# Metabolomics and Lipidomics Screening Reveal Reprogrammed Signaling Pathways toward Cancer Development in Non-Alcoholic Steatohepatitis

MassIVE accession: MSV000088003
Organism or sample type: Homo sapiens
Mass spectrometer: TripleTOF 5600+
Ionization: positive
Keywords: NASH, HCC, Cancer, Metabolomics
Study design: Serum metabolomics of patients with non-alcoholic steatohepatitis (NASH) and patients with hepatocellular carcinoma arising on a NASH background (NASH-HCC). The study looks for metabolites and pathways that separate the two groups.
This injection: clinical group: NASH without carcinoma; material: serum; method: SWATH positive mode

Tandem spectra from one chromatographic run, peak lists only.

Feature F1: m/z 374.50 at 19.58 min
149.0235 399
195.1318 246
227.2016 506
319.2630 307
329.2446 431
331.2655 999
347.2593 336
349.2734 773
367.2866 245
368.3194 315

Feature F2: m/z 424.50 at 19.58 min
185.1181 430
227.2018 848
387.3264 573
393.3103 677
401.3159 555
403.3223 986
405.2419 517
414.3605 436
421.3212 999
422.3291 530

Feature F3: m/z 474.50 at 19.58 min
341.3044 866
403.3217 598
421.3268 545
429.3340 541
437.3304 436
445.3292 518
447.3409 999
463.3346 766
464.3218 556
465.3511 808

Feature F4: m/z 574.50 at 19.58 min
104.1058 148
503.2513 472
504.2562 253
505.2517 140
524.3691 131
525.3693 49
562.3224 999
563.3276 573
564.3253 331
565.3286 94

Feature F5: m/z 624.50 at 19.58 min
184.0733 201
355.0703 272
503.2538 197
546.3517 409
562.3287 999
563.3325 400
610.1850 367
611.1860 352
617.4419 211
620.2838 190

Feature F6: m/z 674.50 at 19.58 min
184.0738 999
429.0880 104
546.3558 122
562.3298 434
563.3308 149
653.4197 114
655.3809 240
656.3816 101
657.3797 110
661.4585 211

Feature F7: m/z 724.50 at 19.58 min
184.0745 480
562.3289 440
563.3313 154
700.4188 91
701.4189 130
705.4785 128
713.5070 390
714.5118 191
715.5084 92
722.5069 999

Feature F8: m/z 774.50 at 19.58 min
184.0724 502
185.0761 83
562.3243 114
737.4550 54
758.5702 999
759.5726 475
760.5799 376
761.5878 129
766.5357 160
767.5286 100

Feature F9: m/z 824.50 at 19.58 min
184.0721 451
546.3517 380
562.3276 919
563.3249 306
806.5662 322
808.5790 557
810.5826 999
811.6021 616
820.5222 412
822.5300 550

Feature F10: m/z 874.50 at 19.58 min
524.3749 75
546.3551 343
547.3549 115
562.3286 999
563.3352 308
564.3312 96
796.5157 79
854.5769 177
855.5829 85
869.5643 131

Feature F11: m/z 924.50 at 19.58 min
487.2808 45
503.2460 71
524.3674 55
546.3535 733
547.3548 246
548.3596 60
562.3268 999
563.3298 358
564.3303 109
565.3298 41

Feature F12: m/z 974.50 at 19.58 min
503.2517 70
524.3679 205
525.3720 57
546.3539 573
547.3604 213
548.3619 35
562.3279 999
563.3310 298
564.3293 95
964.5578 67

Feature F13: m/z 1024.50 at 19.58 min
524.3676 324
525.3727 101
546.3544 519
547.3544 198
562.3259 999
563.3302 417
564.3297 147
1001.6703 53
1008.6780 48
1010.6937 48

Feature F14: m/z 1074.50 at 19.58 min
546.3549 324
547.3550 94
562.3301 999
563.3321 327
564.3287 156
1050.7349 211
1068.6871 82
1069.7245 484
1070.7175 388
1071.7043 83

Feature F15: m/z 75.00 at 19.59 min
53.0025 142
53.0392 24
56.0500 59
58.8719 36
59.0501 999
60.0502 55
60.0810 55
61.0357 67
65.0402 60
69.0461 68

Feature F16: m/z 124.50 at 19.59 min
58.0675 233
59.0501 840
59.0728 182
65.0399 507
73.0652 195
91.0562 163
108.0803 205
118.0870 999
121.0292 512
122.0998 189

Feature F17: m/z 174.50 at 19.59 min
102.0925 160
121.0297 253
135.0450 252
135.1181 155
149.0255 789
150.0310 169
158.1558 999
161.0758 148
162.1131 190
163.1190 155

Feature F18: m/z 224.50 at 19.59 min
121.0289 106
145.1037 127
149.0231 999
159.0649 136
177.0552 98
205.1579 367
219.1754 146
220.1831 115
221.1488 101
222.1146 104

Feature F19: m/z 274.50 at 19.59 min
57.0688 31
60.0799 39
74.0959 21
121.0275 32
149.0221 999
150.0255 123
205.0850 44
256.2982 22

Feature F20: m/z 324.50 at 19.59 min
107.0480 359
149.0573 405
181.0848 999
227.1988 441
237.1470 574
301.1414 400
304.2971 442
305.2806 357
311.2391 312
317.1121 640

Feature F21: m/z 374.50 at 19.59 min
149.0250 430
227.2011 464
301.2545 265
319.2639 385
329.2505 439
331.2668 999
332.2699 306
347.2606 408
349.2809 833
368.3202 399

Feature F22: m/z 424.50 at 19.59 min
227.2001 671
393.3214 360
403.3219 748
404.3245 377
405.3437 337
406.2768 407
411.3227 538
415.2740 435
421.3269 999
422.3286 344

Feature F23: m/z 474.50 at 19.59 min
341.3033 825
403.3191 808
421.3327 671
429.3372 581
445.1212 572
447.3445 819
461.3221 799
463.3375 895
464.3241 749
465.3555 999

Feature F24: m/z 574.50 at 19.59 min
104.1061 183
503.2529 516
504.2560 159
505.2528 70
524.3690 94
559.4717 31
562.3239 999
563.3286 584
564.3252 520
565.3305 114

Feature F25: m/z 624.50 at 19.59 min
184.0758 186
355.0709 304
487.2836 151
546.3557 368
562.3292 999
563.3288 405
610.1845 454
611.1907 260
612.1830 262
617.4344 162

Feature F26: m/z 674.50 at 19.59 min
184.0739 999
546.3609 110
562.3260 532
563.3249 141
564.3308 113
655.3832 338
656.3842 161
661.4553 258
662.4653 100
663.4478 119

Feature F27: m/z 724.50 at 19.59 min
184.0740 431
503.2538 96
562.3278 557
563.3335 257
700.4122 134
701.4155 131
705.4719 131
713.4996 484
714.5015 190
722.5049 999

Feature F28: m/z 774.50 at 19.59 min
184.0724 480
185.0744 61
562.3279 128
737.4500 61
758.5677 999
759.5687 523
760.5812 322
761.5817 135
766.5400 161
767.5377 82

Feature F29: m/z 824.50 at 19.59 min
184.0730 437
562.3239 859
806.5640 396
808.5807 517
809.5787 328
810.5960 999
811.6122 575
820.5260 534
821.5251 295
822.5408 751

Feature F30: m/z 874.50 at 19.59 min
546.3605 309
547.3665 109
562.3292 999
563.3380 230
564.3382 148
797.5248 113
854.5811 191
855.5858 99
856.5692 98
857.5988 102

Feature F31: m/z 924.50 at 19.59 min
487.2778 54
503.2621 70
546.3522 836
547.3564 222
548.3594 49
562.3263 999
563.3310 351
564.3207 149
918.0056 55
922.0135 50

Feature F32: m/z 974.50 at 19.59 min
503.2600 54
524.3696 230
525.3757 56
546.3552 613
547.3563 195
562.3278 999
563.3304 262
564.3284 154
963.5843 50
970.6852 44

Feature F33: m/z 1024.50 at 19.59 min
503.2498 51
524.3734 320
525.3767 113
546.3524 492
547.3571 152
562.3282 999
563.3325 348
564.3298 159
1000.6656 38
1010.6900 42

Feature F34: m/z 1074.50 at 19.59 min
524.3632 60
546.3510 313
547.3528 77
562.3272 999
563.3318 334
564.3199 156
1050.7445 105
1052.6884 73
1069.7166 396
1070.7184 270

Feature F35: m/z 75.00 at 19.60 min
53.0009 157
53.0390 43
53.9978 50
59.0482 999
60.0473 87
61.0294 108
65.0380 59
69.0421 138
70.0654 58
72.0460 45

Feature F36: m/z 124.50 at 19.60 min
58.0649 543
59.0483 654
59.0704 231
65.0376 577
73.0637 146
77.0371 139
114.0905 155
118.0855 999
119.0890 156
121.0287 590

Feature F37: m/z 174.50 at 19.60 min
102.0920 150
121.0286 210
135.0420 187
135.1048 148
143.0732 152
149.0224 672
158.0919 268
158.1536 999
159.1565 182
162.1151 170

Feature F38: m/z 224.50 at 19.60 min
121.0256 145
129.0675 127
145.1003 170
149.0216 999
159.0644 235
205.1567 626
206.1608 241
207.1609 114
217.1047 121
220.1807 237

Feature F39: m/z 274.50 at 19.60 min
57.0689 41
60.0797 39
74.0959 33
121.0287 31
149.0227 999
150.0262 575
150.0613 25
205.0862 59
256.3002 39

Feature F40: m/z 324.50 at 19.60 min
107.0493 362
147.0801 207
149.0597 381
181.0871 999
237.1483 479
295.2310 229
300.3563 261
301.1415 298
304.3014 303
317.1167 368

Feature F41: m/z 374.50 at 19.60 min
135.1176 337
149.0243 627
195.1371 351
227.2016 616
319.2644 401
329.2489 490
331.2647 999
347.2613 527
349.2805 755
368.3192 323

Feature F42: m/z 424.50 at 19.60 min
227.2002 472
355.2660 520
385.3087 833
387.3273 662
391.2969 594
401.3030 838
403.2268 488
403.3214 859
405.3327 508
421.3293 999

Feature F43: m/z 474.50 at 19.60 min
341.0178 584
341.3018 999
403.3170 713
421.3269 781
447.3453 650
459.3022 568
461.3183 856
463.3399 920
464.3183 647
465.3496 917

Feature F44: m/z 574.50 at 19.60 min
104.1069 156
503.2536 448
504.2574 142
505.2594 68
524.3707 138
525.3743 46
562.3226 999
563.3276 585
564.3239 529
565.3270 123

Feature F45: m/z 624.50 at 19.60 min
184.0732 184
355.0718 264
487.2818 198
503.2575 208
546.3560 378
562.3303 999
563.3317 373
610.1882 474
611.1854 313
617.4382 240

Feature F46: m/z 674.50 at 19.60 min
184.0719 999
562.3256 598
563.3262 168
564.3287 123
655.3837 395
656.3829 169
657.4016 138
661.4563 316
663.4282 142
665.4467 119

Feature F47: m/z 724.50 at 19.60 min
184.0722 495
562.3217 594
563.3265 187
700.4138 130
701.4090 163
701.5615 127
705.4871 140
713.4980 562
714.5051 240
722.5015 999

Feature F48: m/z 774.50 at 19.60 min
184.0715 479
562.3222 126
563.3296 61
737.4456 84
758.5690 999
759.5709 513
760.5814 328
761.5831 146
766.5452 113
767.5494 65

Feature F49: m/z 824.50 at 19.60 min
184.0726 427
562.3271 701
806.5598 348
808.5900 534
809.5800 213
810.5967 999
811.5991 495
820.5274 509
821.5247 288
822.5366 610

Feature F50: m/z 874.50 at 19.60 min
503.2514 89
524.3661 118
546.3534 380
562.3267 999
563.3254 372
564.3347 158
798.5406 77
854.5835 100
855.5726 126
862.6191 85

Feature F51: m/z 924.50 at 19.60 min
503.2538 65
546.3480 812
547.3521 290
562.3263 999
563.3297 334
564.3265 122
904.0462 52
915.9988 65
920.0054 58
922.0318 55

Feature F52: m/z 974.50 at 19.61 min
503.2523 44
524.3693 132
546.3508 686
547.3538 184
548.3593 38
562.3265 999
563.3291 265
564.3185 98
952.6115 39
964.5901 49

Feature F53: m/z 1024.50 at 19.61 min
503.2485 75
524.3732 250
525.3754 84
546.3542 540
547.3589 190
562.3275 999
563.3321 333
564.3275 175
565.3346 49
1000.6682 44

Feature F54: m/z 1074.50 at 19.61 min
546.3547 333
547.3539 98
562.3318 999
563.3361 291
564.3269 171
1050.7429 140
1066.6842 80
1069.7212 447
1070.7281 280
1071.7192 97

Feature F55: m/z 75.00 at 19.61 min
53.0023 129
53.0372 39
58.0291 26
59.0500 999
60.0491 72
61.0316 123
65.0377 27
67.0527 30
69.0459 205
70.0638 31

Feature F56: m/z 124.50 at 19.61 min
58.0650 354
59.0482 574
65.0382 423
73.0639 134
77.0388 162
81.0635 126
108.0719 188
114.0936 120
118.0863 999
121.0275 288

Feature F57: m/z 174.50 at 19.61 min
107.0454 184
117.0631 132
121.0277 139
133.0630 145
135.0432 139
135.1108 139
149.0205 811
158.1532 999
163.0375 140
170.0971 156

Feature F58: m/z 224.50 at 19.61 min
77.0368 160
79.0535 125
91.0526 161
128.0610 123
149.0224 999
159.0639 213
205.1564 451
217.1051 130
219.1736 123
220.1819 135

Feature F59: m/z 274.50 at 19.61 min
57.0698 31
60.0799 33
74.0960 32
121.0288 32
149.0234 999
150.0266 122
205.0866 55
256.3015 23

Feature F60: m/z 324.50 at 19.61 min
107.0485 412
147.0806 225
149.0603 534
181.0868 999
227.2032 200
237.1497 567
300.3539 248
304.3021 199
310.2379 234
317.1153 247

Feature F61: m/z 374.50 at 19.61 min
149.0228 461
227.1979 392
319.2608 368
329.2455 405
331.2624 999
332.2666 259
347.2576 448
349.2766 870
350.2791 241
365.2676 237

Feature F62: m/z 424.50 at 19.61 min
387.3200 690
391.2818 515
401.3048 927
403.2231 486
403.3191 999
405.2428 574
405.3361 511
409.2793 480
419.3115 493
421.3260 925

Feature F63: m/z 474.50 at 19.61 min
341.0181 675
403.3181 814
421.3263 733
429.0871 619
429.3361 675
445.1192 720
447.3435 885
461.3217 864
463.3409 920
465.3563 999

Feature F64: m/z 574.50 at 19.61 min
104.1067 130
184.0714 33
503.2544 384
504.2572 187
505.2527 56
524.3713 103
562.3255 999
563.3295 535
564.3271 299
565.3269 85

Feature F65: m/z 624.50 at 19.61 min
355.0693 277
503.2522 217
546.3494 401
562.3261 999
563.3270 367
610.1827 370
611.1774 313
612.1879 239
617.4383 337
620.2855 193

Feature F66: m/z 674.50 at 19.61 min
184.0719 999
546.3486 176
562.3260 555
563.3257 151
655.3793 516
656.3823 161
657.4056 127
661.4593 253
662.4499 131
666.4485 117

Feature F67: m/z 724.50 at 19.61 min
184.0725 478
562.3262 587
563.3330 252
701.4059 170
701.5581 157
705.4824 231
713.5032 499
714.4953 227
715.4996 122
722.5056 999

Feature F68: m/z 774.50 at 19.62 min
184.0729 456
185.0755 50
562.3253 125
737.4501 53
758.5712 999
759.5740 540
760.5818 342
761.5872 130
766.5381 127
767.5398 81

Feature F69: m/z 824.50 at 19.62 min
184.0745 467
562.3290 799
806.5618 374
808.5761 465
809.5975 304
810.5914 999
811.5991 476
820.5269 461
821.5355 356
822.5402 904

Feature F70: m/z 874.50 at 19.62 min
503.2528 145
546.3541 287
547.3611 119
562.3229 999
563.3256 361
564.3307 149
852.5607 131
854.5844 239
855.5712 181
871.4911 124

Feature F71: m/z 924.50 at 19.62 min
503.2501 91
546.3528 832
547.3533 239
548.3668 67
562.3247 999
563.3248 300
564.3276 142
904.0457 57
906.2585 60
919.9980 78

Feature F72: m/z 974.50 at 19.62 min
503.2522 49
524.3690 78
546.3531 691
547.3538 248
548.3597 46
562.3263 999
563.3248 320
564.3229 103
951.5973 40
970.0646 34

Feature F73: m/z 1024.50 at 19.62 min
524.3756 231
525.3769 70
546.3544 559
547.3544 173
548.3627 52
562.3295 999
563.3333 320
564.3312 175
1000.6552 59
1010.6977 55

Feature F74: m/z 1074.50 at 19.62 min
546.3536 340
547.3538 124
562.3270 999
563.3289 372
564.3337 120
1050.7244 78
1056.7255 90
1069.7208 392
1070.7112 240
1071.7240 98

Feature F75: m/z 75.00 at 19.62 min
53.0017 110
56.0511 29
58.8699 53
59.0492 999
60.0503 57
61.0304 102
65.0381 42
69.0446 125
70.0615 41
72.0790 31

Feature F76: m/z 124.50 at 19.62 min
58.0643 540
59.0493 428
65.0388 387
72.0811 135
73.0653 120
91.0517 97
109.0094 179
114.0918 129
118.0860 999
121.0293 351

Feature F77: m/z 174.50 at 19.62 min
105.0709 118
107.0504 239
121.0259 147
135.0434 190
135.0996 130
149.0231 577
158.0972 129
158.1526 999
159.1545 123
172.1022 116

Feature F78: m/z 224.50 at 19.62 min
57.0700 117
93.0702 114
149.0249 999
159.0682 196
165.0616 114
173.0831 120
205.1585 550
214.0884 112
219.1764 176
220.1859 165

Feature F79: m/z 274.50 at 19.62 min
57.0707 35
60.0818 42
74.0971 47
121.0286 39
149.0238 999
150.0275 289
205.0869 72
256.3006 55

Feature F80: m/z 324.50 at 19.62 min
107.0503 440
147.0832 240
149.0614 504
181.0873 999
237.1477 545
300.3535 315
301.1429 221
304.2994 196
310.2377 288
317.1131 289

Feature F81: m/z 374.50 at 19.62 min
149.0233 572
227.2010 296
303.2758 280
319.2636 338
329.2486 373
331.2634 847
347.2579 527
349.2765 999
350.2899 328
368.3176 349

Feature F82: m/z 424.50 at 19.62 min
185.1174 673
387.3250 536
391.3038 490
401.3011 472
403.3161 999
404.3217 384
406.2712 386
411.3250 436
419.3147 371
421.3315 657

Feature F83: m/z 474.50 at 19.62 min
341.3075 713
403.3227 760
421.3289 791
429.3359 586
447.3460 813
459.3141 580
461.3255 999
463.3395 952
464.3199 594
465.3511 945

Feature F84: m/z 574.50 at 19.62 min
104.1071 178
503.2531 430
504.2573 132
505.2600 54
524.3771 65
561.4963 32
562.3267 999
563.3312 588
564.3304 345
565.3304 94

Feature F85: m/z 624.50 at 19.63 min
355.0715 366
503.2473 225
546.3492 396
562.3261 999
563.3289 353
610.1836 505
611.1833 261
611.3560 293
615.4293 259
617.4260 388

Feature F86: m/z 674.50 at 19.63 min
184.0737 999
546.3542 108
562.3260 469
563.3286 222
655.3813 601
656.3824 212
657.3734 154
661.4537 218
662.4469 121
663.4302 178

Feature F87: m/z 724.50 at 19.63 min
184.0758 461
562.3301 436
563.3332 193
700.4111 195
701.4179 200
701.5642 106
705.4677 144
713.4998 470
714.5126 239
722.5107 999

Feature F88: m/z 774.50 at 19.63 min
184.0753 433
562.3301 112
737.4570 46
758.2256 41
758.5731 999
759.5792 497
760.5865 306
761.5916 127
766.5458 137
767.5533 50

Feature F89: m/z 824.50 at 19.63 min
184.0746 490
562.3318 651
804.5500 273
806.5699 346
808.5753 769
809.5848 431
810.5962 999
811.5991 649
820.5241 556
822.5396 924

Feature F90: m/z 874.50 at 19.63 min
503.2554 113
546.3539 252
562.3284 999
563.3297 309
564.3332 101
851.6072 100
854.5837 124
855.5898 98
865.4377 137
872.6188 105

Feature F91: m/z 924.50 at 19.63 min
503.2634 51
524.3694 87
546.3522 669
547.3535 218
562.3260 999
563.3278 282
564.3293 104
902.2574 69
918.0122 61
920.0131 59

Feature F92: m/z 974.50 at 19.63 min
503.2567 63
524.3741 73
546.3555 666
547.3596 210
548.3637 59
562.3308 999
563.3292 396
564.3298 121
952.6559 52
972.5703 41

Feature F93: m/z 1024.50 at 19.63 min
503.2535 49
524.3704 187
525.3736 60
546.3555 501
547.3563 226
562.3284 999
563.3307 330
564.3276 160
1008.6905 45
1010.7037 42

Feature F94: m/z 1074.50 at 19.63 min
524.3735 172
546.3555 346
547.3551 115
562.3302 999
563.3329 307
564.3308 127
1050.7124 71
1052.7009 112
1069.7125 274
1070.7173 118

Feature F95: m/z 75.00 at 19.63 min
53.0027 105
53.0400 37
56.0505 42
58.8712 40
59.0501 999
60.0474 93
60.0815 46
61.0333 110
69.0461 279
72.0817 54

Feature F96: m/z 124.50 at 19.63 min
58.0660 511
59.0499 480
59.0724 152
65.0400 466
73.0662 159
77.0384 140
91.0559 177
106.0646 157
118.0880 999
121.0292 499

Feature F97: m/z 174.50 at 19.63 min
102.0923 143
105.0684 156
121.0312 194
135.0472 231
149.0239 770
150.0258 151
152.1480 143
158.1544 999
162.1143 184
170.0971 148

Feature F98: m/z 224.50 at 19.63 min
121.0308 130
149.0257 999
159.0659 212
165.0657 118
205.1633 392
206.1617 151
217.1129 124
219.1757 147
220.1832 128
222.1197 141

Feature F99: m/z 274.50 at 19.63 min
57.0712 44
60.0819 35
74.0971 45
121.0300 40
149.0246 999
150.0272 114
205.0882 69
256.3035 44

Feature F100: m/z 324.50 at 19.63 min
107.0494 370
149.0602 473
181.0856 999
237.1481 591
295.2257 188
300.3555 418
301.1391 194
304.2977 241
310.2401 264
317.1164 290
